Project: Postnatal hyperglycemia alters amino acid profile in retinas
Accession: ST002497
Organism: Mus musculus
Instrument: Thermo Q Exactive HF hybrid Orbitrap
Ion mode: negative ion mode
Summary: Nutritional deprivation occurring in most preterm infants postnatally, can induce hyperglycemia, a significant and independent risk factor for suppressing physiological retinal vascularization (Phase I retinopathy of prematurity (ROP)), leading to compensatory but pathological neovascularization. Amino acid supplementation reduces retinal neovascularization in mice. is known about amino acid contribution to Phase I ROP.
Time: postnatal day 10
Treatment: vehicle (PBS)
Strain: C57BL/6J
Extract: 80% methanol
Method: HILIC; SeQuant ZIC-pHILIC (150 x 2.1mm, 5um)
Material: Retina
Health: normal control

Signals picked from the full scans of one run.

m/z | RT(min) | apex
129.980 | 10.94 | 1.9e4
335.129 | 10.94 | 1.9e4
91.005 | 10.94 | 1.7e4
541.057 | 10.94 | 1.7e4
285.021 | 10.94 | 1.6e4
124.000 | 10.94 | 1.6e4
176.043 | 10.94 | 1.6e4
321.104 | 10.94 | 1.5e4
89.008 | 10.94 | 1.1e4
89.036 | 10.96 | 5.1e4
93.018 | 10.96 | 3.9e4
110.071 | 10.96 | 2.4e4
72.008 | 10.96 | 1.6e4
97.027 | 10.99 | 6.0e4
793.172 | 10.99 | 5.1e4
322.089 | 10.99 | 2.5e4
164.981 | 10.99 | 2.2e4
154.096 | 10.99 | 2.1e4
87.009 | 10.99 | 2.0e4
154.027 | 10.99 | 1.9e4
226.270 | 10.99 | 1.4e4
785.410 | 10.99 | 1.2e4
114.935 | 11.01 | 1.1e5
214.044 | 11.01 | 7.2e4
432.127 | 11.01 | 4.1e4
362.077 | 11.01 | 3.2e4
95.975 | 11.01 | 3.1e4
241.011 | 11.01 | 2.3e4
262.128 | 11.01 | 1.5e4
186.019 | 11.03 | 3.1e4
196.866 | 11.03 | 2.4e4
330.094 | 11.03 | 2.1e4
122.992 | 11.03 | 1.8e4
349.041 | 11.05 | 4.4e4
437.163 | 11.05 | 1.9e4
126.010 | 11.05 | 1.8e4
277.058 | 11.08 | 4.3e4
222.884 | 11.08 | 3.6e4
351.178 | 11.08 | 3.2e4
175.661 | 11.08 | 2.4e4
300.120 | 11.08 | 2.4e4
381.110 | 11.08 | 2.1e4
121.039 | 11.10 | 6.3e4
373.038 | 11.10 | 5.8e4
112.987 | 11.10 | 5.8e4
215.114 | 11.10 | 3.8e4
102.018 | 11.10 | 2.9e4
386.146 | 11.10 | 2.5e4
174.389 | 11.10 | 2.4e4
133.889 | 11.10 | 1.4e4
366.067 | 11.10 | 1.4e4
72.992 | 11.10 | 1.4e4
79.956 | 11.12 | 1.0e5
371.083 | 11.12 | 8.1e4
259.006 | 11.12 | 2.4e4
341.072 | 11.12 | 1.7e4
253.001 | 11.15 | 9.0e4
505.106 | 11.15 | 4.3e4
125.017 | 11.15 | 3.9e4
556.122 | 11.15 | 2.3e4
200.024 | 11.15 | 2.2e4
905.087 | 11.15 | 2.0e4
321.013 | 11.15 | 1.8e4
175.662 | 11.15 | 1.8e4
109.039 | 11.17 | 1.1e5
385.062 | 11.17 | 1.0e5
201.020 | 11.17 | 6.9e4
93.018 | 11.17 | 4.4e4
157.050 | 11.17 | 3.5e4
135.030 | 11.17 | 2.8e4
149.045 | 11.17 | 2.3e4
100.565 | 11.17 | 1.6e4
227.103 | 11.17 | 1.4e4
87.022 | 11.17 | 1.2e4
143.034 | 11.19 | 4.3e4
299.031 | 11.19 | 3.7e4
550.068 | 11.19 | 3.2e4
358.918 | 11.19 | 1.6e4
675.083 | 11.19 | 1.5e4
337.077 | 11.21 | 1.0e5
425.054 | 11.21 | 4.0e4
175.059 | 11.21 | 1.6e4
364.088 | 11.24 | 9.4e4
471.070 | 11.24 | 2.7e4
91.029 | 11.24 | 2.5e4
265.019 | 11.24 | 1.6e4
250.020 | 11.26 | 1.0e5
375.038 | 11.26 | 4.3e4
461.777 | 11.26 | 3.1e4
222.880 | 11.26 | 2.8e4
78.294 | 11.26 | 1.8e4
278.998 | 11.28 | 1.0e5
231.061 | 11.28 | 5.6e4
279.076 | 11.28 | 3.5e4
278.002 | 11.28 | 2.6e4
226.272 | 11.28 | 2.3e4
279.347 | 11.28 | 2.2e4
874.096 | 11.31 | 8.3e4
482.108 | 11.31 | 7.9e4
123.956 | 11.31 | 7.7e4
